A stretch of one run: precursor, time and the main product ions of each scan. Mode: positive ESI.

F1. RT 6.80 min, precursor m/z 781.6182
strong (>30%): 781.6179 722.5504 86.0971 641.5480 185.0763 146.9829 640.5721 184.0750
medium (5-30%): 599.5040 723.5510 341.3067 598.5563 722.4746 601.5687 355.3164 588.5614 577.5688 723.4994

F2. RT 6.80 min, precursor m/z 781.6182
strong (>30%): 781.6189
medium (5-30%): 723.4908 86.0931 640.5675 184.0734 599.4966 497.3373 508.3630 606.5366 722.5504
weak (<5%): 598.5558 71.0826 185.0902 764.6298

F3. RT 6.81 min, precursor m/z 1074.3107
strong (>30%): 371.1000 429.0847 341.0135
medium (5-30%): 611.9904 789.6183 503.0977 421.2595 281.0489 519.1295 355.0656 445.1198 184.0789 627.0250 297.0804 186.7823 788.6120
weak (<5%): 492.0583

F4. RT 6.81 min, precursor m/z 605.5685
strong (>30%): 346.3344 299.2574 570.5478
medium (5-30%): 137.1298 571.5499 300.2582 517.4652 81.0685 424.8667 155.0080 560.3524 272.2951
weak (<5%): 571.8613 516.7993 313.8033

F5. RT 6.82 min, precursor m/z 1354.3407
strong (>30%): 355.0742 445.1230 1066.4579 429.0910 371.1017
medium (5-30%): 222.0850 281.0524 356.0762 728.1506 875.1697 788.1199 401.9808 563.0647 637.1012 475.0086 415.0370 355.3854 372.0998

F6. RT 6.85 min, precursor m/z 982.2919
strong (>30%): 355.0706 371.1027 429.0907 445.1206
medium (5-30%): 281.0518 430.0857 207.0329 575.4955 341.0228 342.0199 446.1262 661.4745 267.0038 490.0574 372.1022 355.6743 519.1330
weak (<5%): 801.1633

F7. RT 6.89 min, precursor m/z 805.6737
strong (>30%): 184.0728 805.6680
medium (5-30%): 185.0770 421.3197
weak (<5%): 124.9988 728.1548 385.2792 552.0222 336.3384 563.0667 523.3536 489.0591 665.5773 506.1198

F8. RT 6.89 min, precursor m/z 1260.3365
strong (>30%): 355.0704 221.0847 430.0861 429.0883 147.0649 503.1066 577.1211 369.1198
medium (5-30%): 281.0505 296.1042 371.1034 504.1013 415.0376 222.0820 341.0136 783.1486 356.0695 148.0600

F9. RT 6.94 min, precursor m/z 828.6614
strong (>30%): 184.0734
medium (5-30%): 666.6375 687.5945 86.0949 648.6248 810.6649 645.4789
weak (<5%): 769.4725 770.4725 798.7310 630.6069 283.2574 266.2769 496.3339 667.6379 264.2679 646.4830 563.0791

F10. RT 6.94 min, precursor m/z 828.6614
strong (>30%): 666.6401 184.0736 810.6730 687.5898
medium (5-30%): 60.0812 667.6389 769.4762 636.5082 545.4590 401.9844 185.0740 507.3967 648.6295 536.4478 775.6276 524.4227 282.2814 811.6773

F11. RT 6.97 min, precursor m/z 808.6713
strong (>30%): 184.0738
medium (5-30%): 808.6619 628.6047 264.2695 750.5722 629.6023 647.6177 646.6137 185.0775 124.9980
weak (<5%): 336.2942 87.0934 616.6038 282.2828 667.5943 382.3662 489.0504 236.2351

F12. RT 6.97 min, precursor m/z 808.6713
strong (>30%): 808.6660
medium (5-30%): 184.0744 628.6048 289.1739
weak (<5%): 755.3761 264.2710 646.6039 107.0836 282.2799 616.6011 617.5981 629.6005 667.5662 284.2075 71.0837 105.0677 626.5837 630.6059

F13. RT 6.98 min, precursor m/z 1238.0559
strong (>30%): 643.5276 617.5118
medium (5-30%): 644.5343 429.0885 715.1223 637.0824
weak (<5%): 934.1387 642.5803 447.1059 72.9528 1013.1410 505.0995 618.5130 281.0469 643.8989

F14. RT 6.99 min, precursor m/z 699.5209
strong (>30%): 617.5107
medium (5-30%): 221.0836 618.5114 104.9954 71.0848 85.1026
weak (<5%): 147.0637 83.0827 61.0113 69.0700 370.1145 123.0088 111.1164 222.0863 385.2742 89.0572

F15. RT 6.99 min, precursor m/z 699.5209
strong (>30%): 617.5104
medium (5-30%): 618.5123 127.1486
weak (<5%): 83.0878 355.3217 311.2412 295.1009 683.5938 369.1271 221.0780 89.0057 104.9924 683.0098

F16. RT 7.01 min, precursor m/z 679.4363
strong (>30%): 511.2432 663.4451 567.3034
medium (5-30%): 455.1812 551.3303 623.3691
weak (<5%): 278.2175

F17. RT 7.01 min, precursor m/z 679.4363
strong (>30%): 623.3629 567.3090 511.2369
medium (5-30%): 512.2397 661.6329 184.0703

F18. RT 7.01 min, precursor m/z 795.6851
strong (>30%): 496.3987 606.5430
medium (5-30%): 278.2820 497.4034 155.1048 616.5966 109.1000 286.3095 795.6752 604.5951 497.3651
weak (<5%): 165.0860 349.2768 164.0030 115.1095 654.5552 95.0845 737.5109

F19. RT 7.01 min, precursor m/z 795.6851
strong (>30%): 496.3988 795.6780
medium (5-30%): 606.5460 497.4034 310.3053 151.1486 778.6472 510.3554 654.5618
weak (<5%): 607.0760 71.0477

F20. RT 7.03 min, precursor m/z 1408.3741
strong (>30%): 221.0842 355.0690 281.0503 429.0900 356.0691 430.0923 503.1086 369.1199 73.0467
medium (5-30%): 282.0506 341.0154 504.1082 370.1264 295.1048 296.1003 222.0851 357.0665 283.0433

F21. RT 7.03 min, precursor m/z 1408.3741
strong (>30%): 429.0878 355.0697 504.1023 281.0492 430.0885 503.1046
medium (5-30%): 356.0739 295.1021 341.0158 221.0879 386.0442 147.0653 651.1338 874.1909 431.0888 370.1183 652.1385 207.0328

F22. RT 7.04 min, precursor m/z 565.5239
strong (>30%): 565.5206
medium (5-30%): 475.0015 253.2541 281.3006

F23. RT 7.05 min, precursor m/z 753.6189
strong (>30%): 184.0729
medium (5-30%): 753.6140 415.0292 671.5436 107.0837
weak (<5%): 355.0711 501.0189

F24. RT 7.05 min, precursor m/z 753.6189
strong (>30%): 753.6111 184.0742
medium (5-30%): 481.3800 663.4609 354.3055
weak (<5%): 455.3070

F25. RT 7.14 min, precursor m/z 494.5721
strong (>30%): 477.4506 87.0436

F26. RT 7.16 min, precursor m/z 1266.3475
strong (>30%): 371.0998 373.0964 355.0695 445.1177 357.0675 430.0878 429.0858 433.0958 447.1174 73.0467
medium (5-30%): 341.0122 221.0810 223.0797 372.1027 281.0507 654.1304 491.0519 369.1243

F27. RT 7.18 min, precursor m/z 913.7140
strong (>30%): 878.7271 433.0831 575.5002 879.7349 356.0656 430.0877 508.0960 896.7325 578.5139 189.1260 277.0998 343.0203 600.5107 627.5201 434.0844 602.5149 567.4573 565.5099

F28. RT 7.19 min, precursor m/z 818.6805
strong (>30%): 184.0720
medium (5-30%): 185.0759 186.0764 191.1796
weak (<5%): 431.0874 344.0142 638.6245 563.4995

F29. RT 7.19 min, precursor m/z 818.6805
strong (>30%): 818.6823 184.0742 185.0771
medium (5-30%): 186.0795 75.0439 358.0647 430.0842 665.3395 760.5889 355.0755
weak (<5%): 685.4384 800.6361

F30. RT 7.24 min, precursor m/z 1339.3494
strong (>30%): 355.0689 356.0690 371.1012 429.0874 372.1015 73.0501 281.0506
medium (5-30%): 357.0733 446.1196 503.1053 430.0871 299.0966 653.1243 358.0584 341.0078 373.0983 504.1107 327.9818

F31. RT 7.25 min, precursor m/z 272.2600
strong (>30%): 272.2576
medium (5-30%): 104.0696

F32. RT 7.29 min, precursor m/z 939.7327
strong (>30%): 301.2145 600.5139 625.5228 312.2548 599.5070 279.2287 177.1617 904.7496 593.5110 462.3513 921.7641 598.4922
medium (5-30%): 339.2573 643.5328

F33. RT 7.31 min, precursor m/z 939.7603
strong (>30%): 939.7470 904.7461
medium (5-30%): 922.7461 576.5104 365.2003 603.5285 601.5114 95.0846 854.5710 312.2380 600.5005 666.5073 647.4948 382.2385 905.5298 699.5911 624.5079 283.2049

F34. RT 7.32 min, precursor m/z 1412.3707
strong (>30%): 371.1010 355.0682 281.0502 429.0906 445.1212 356.0731
medium (5-30%): 373.0994 503.1002 519.1407 370.1241 341.0159 208.0616 282.0505 431.0876 221.0839 430.0877 415.0334 894.0031

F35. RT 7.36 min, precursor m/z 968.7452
strong (>30%): 968.7376
medium (5-30%): 356.0721
weak (<5%): 208.0363 270.3246 221.0538 677.5588

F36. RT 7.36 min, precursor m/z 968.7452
strong (>30%): 968.7375
medium (5-30%): 603.5302 131.0834 270.3152 281.0520 435.0879
weak (<5%): 407.3577 631.5657 851.6962 653.5632

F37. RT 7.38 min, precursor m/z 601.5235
strong (>30%): 601.5176
medium (5-30%): 89.0587 131.0687 265.2519 431.4614 267.1764
weak (<5%): 177.1156 314.3396 283.1848

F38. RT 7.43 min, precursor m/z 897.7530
strong (>30%): 184.0714 897.7465
medium (5-30%): 615.4991 257.1869 424.7831 535.4785 201.1672 753.6158
weak (<5%): 565.5087

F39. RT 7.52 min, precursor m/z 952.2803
strong (>30%): 371.1024 429.0868 281.0497 355.0710 445.1223 73.0462 341.0157
medium (5-30%): 297.1072 297.0820 147.0686 503.1072 331.2635 223.0628 239.1727 356.0652 534.9664 373.1104 870.5503

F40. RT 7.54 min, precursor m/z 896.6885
strong (>30%): 896.6755 81.0685
medium (5-30%): 122.1041 83.0836 602.5079 640.4985 594.4517 595.4640 580.5376 123.0773 525.4071 575.5006 617.4450
weak (<5%): 319.2207

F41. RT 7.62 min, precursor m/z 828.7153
strong (>30%): 184.0730 299.2580 264.2688 571.4710 265.2692 337.2399 544.4349 535.4775 147.1172
medium (5-30%): 356.0734 541.4224 563.5098 594.5197 543.4337 578.5084 123.1153 529.4247 769.4699

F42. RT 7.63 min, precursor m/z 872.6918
strong (>30%): 184.0724 121.1002 601.4905
medium (5-30%): 574.4791 616.4998 445.1155 605.4504 552.5089 617.4614 481.9480

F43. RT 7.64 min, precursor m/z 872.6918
strong (>30%): 573.4885 551.4920 600.4918 162.1350
medium (5-30%): 855.7188 574.4925

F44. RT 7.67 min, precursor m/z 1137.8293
strong (>30%): 371.1018 355.0704 429.0897 281.0490 445.1203
medium (5-30%): 341.0196 372.1009 297.0830 221.0843 356.0737 448.1123 357.0670 430.0954 150.0619 223.0642 282.0465 415.0350 222.0824

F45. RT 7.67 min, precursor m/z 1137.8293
strong (>30%): 371.1011 355.0695 445.1205 281.0489 429.0887
medium (5-30%): 297.0831 1137.8212 446.1211 223.0667 341.0164 372.0996 503.1046 373.0943 431.0835 356.0706 520.1445
weak (<5%): 221.0803 578.1240

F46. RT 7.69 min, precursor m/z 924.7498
strong (>30%): 603.5208 908.5327 83.0852 601.5005
medium (5-30%): 577.5214 907.7476 445.1283 908.7722

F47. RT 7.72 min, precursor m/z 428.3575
strong (>30%): 165.0914 73.0472 341.0180
medium (5-30%): 177.1258 191.1031 207.0331 324.9825 211.1501 205.1224 177.0928 331.2620 149.0972 339.0447 273.2586 303.2366 151.0749
weak (<5%): 219.1332

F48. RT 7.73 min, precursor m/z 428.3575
strong (>30%): 165.0906 341.0145 73.0446
medium (5-30%): 317.2446 191.1762 89.0608 275.2059 177.0925 289.2195 220.0871 359.2971

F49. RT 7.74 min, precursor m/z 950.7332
strong (>30%): 203.1710 651.5143 599.4958 179.1800 603.5200 237.1541 82.0727 578.5149 933.7849 630.5525 510.2833
medium (5-30%): 605.5291 282.0512 295.2322 333.2802

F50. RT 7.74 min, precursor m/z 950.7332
strong (>30%): 575.5002 681.5583 933.7911 388.2695 573.4835 605.5280 653.5300 650.5172 863.6952

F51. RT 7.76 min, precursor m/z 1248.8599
strong (>30%): 371.1024 355.0691 445.1212 429.0893 281.0529
medium (5-30%): 503.1054 356.0708 147.0663 341.0154 223.0627 295.1032 372.1009 446.1252 416.0350 431.0876 222.0770 373.0978 651.1357

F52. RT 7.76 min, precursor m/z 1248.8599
strong (>30%): 371.1003 445.1192 281.0498 355.0698
medium (5-30%): 356.0728 429.0844 372.0991 295.0986 651.1434 519.1402 224.0670 862.9163 415.0341 430.0873 447.1184 446.1190 223.0618 298.0004

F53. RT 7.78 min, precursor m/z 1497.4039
strong (>30%): 429.0907 355.0705 221.0865 295.1044 281.0524
medium (5-30%): 503.1060 577.1269 595.1465 207.0308 88.0776 341.0191 563.0742 369.1143
weak (<5%): 415.4702 371.1035 400.9822 252.2764 443.1459

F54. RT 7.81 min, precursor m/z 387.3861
strong (>30%): 91.0534 296.3298
medium (5-30%): 91.0896

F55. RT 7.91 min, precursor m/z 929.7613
strong (>30%): 742.6702 826.6231 632.5553 138.1393 339.2855
medium (5-30%): 292.2690 630.5587

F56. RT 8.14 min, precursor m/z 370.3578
strong (>30%): 355.0685 266.9982 73.0472 370.3572
medium (5-30%): 174.1338 244.2084 86.9711 97.1126 175.1411
weak (<5%): 121.0983

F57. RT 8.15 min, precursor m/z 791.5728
strong (>30%): 651.5350
medium (5-30%): 775.5346 133.0851 267.2039 489.9506 650.5193 495.4430

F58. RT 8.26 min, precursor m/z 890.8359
strong (>30%): 591.5378 603.5328 873.8790
medium (5-30%): 873.7083 592.5704 589.5587 429.0906

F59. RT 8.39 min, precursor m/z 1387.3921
strong (>30%): 221.0835 429.0858 713.1890 341.0120 593.6556
medium (5-30%): 667.6636 281.0516 372.1027 631.6616
weak (<5%): 1009.2720

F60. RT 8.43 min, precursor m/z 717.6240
strong (>30%): 717.6165 109.0849 370.3485 369.3529
medium (5-30%): 348.2558 179.1432 159.1151 503.3030 557.2191 700.6379 368.3433 246.2274
weak (<5%): 567.2982

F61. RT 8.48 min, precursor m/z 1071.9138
strong (>30%): 1071.9103 371.0982 431.0858 715.6635
medium (5-30%): 269.2241 815.6489 660.5981 503.1070 716.6616 298.3570

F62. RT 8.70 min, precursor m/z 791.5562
strong (>30%): 651.5361
medium (5-30%): 348.2298 354.2849 164.0029
weak (<5%): 230.0818

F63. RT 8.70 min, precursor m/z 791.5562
strong (>30%): 651.5359
medium (5-30%): 573.4920 650.5141 130.1691 682.1216 119.0856 542.3065 651.5967 147.0884
weak (<5%): 143.0857

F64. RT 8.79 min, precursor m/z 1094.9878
strong (>30%): 177.1608
medium (5-30%): 553.4971 107.0842 121.0983 603.5275 215.1793 432.3730 587.2626 1051.6993 782.5550 793.6913 265.1990 822.4717 493.2629 604.5181 783.5615 928.8137 799.6793

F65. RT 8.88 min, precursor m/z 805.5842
strong (>30%): 184.0726
medium (5-30%): 60.0814 575.3562 494.8125 543.3576
weak (<5%): 184.8425 490.0536

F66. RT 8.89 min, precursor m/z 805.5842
strong (>30%): 184.0721 144.0820 389.2880 686.1306
medium (5-30%): 665.5555 297.0852 788.4674

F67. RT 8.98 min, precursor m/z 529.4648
strong (>30%): 512.3871 529.4648 133.0845
medium (5-30%): 90.0649 163.1109 513.3929 221.1191 134.0845 259.1706 399.3264 371.2277 373.2313 495.2578 310.1910 203.1275 273.2436 165.0578 325.2166

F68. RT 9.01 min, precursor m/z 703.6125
strong (>30%): 686.6050 415.3157 150.0505
medium (5-30%): 297.0823 224.0590 414.3158 378.2914 453.2158 372.0978 116.0259 341.3084 145.0090 518.3482 430.0819 686.5161 416.3052 355.0712 519.3609

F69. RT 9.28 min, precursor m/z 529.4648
strong (>30%): 89.0585 512.3911 529.4620 97.0269
medium (5-30%): 274.2448 147.0420 513.1772 442.1266 371.2199 165.0550 259.1688 487.4475 325.2136 277.1752 135.1034 178.1157 372.2360
weak (<5%): 239.1460

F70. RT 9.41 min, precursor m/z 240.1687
strong (>30%): 105.0697 121.0285 158.1495
medium (5-30%): 212.1238 134.0978 152.1062 205.1528 223.9722

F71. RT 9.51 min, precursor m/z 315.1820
strong (>30%): 62.0588 315.1780 171.0805 297.3342 238.1540 185.1150

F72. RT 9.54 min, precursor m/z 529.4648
strong (>30%): 512.3882 529.4600 89.0583 133.0843 513.3953 431.3549 237.1071 372.2322 134.0878 203.1055
medium (5-30%): 259.1710 261.1129 175.0992 274.2497 221.1196 223.1533 76.0757 176.0968

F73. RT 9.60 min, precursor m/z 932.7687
strong (>30%): 270.3151
medium (5-30%): 633.5768 183.1019 568.4361 606.5538 323.1836 604.9279 121.0525
weak (<5%): 605.5541 733.4470 577.5136

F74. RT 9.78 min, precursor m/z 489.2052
strong (>30%): 489.1992 332.1253 453.2245
medium (5-30%): 371.1248 165.0514

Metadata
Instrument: 6560 Q-TOF LC/MS
Study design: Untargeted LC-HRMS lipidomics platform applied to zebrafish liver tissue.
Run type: pooled QC
Study: Lipidomics of zebrafish liver tissues
Keywords: lipidomics
MassIVE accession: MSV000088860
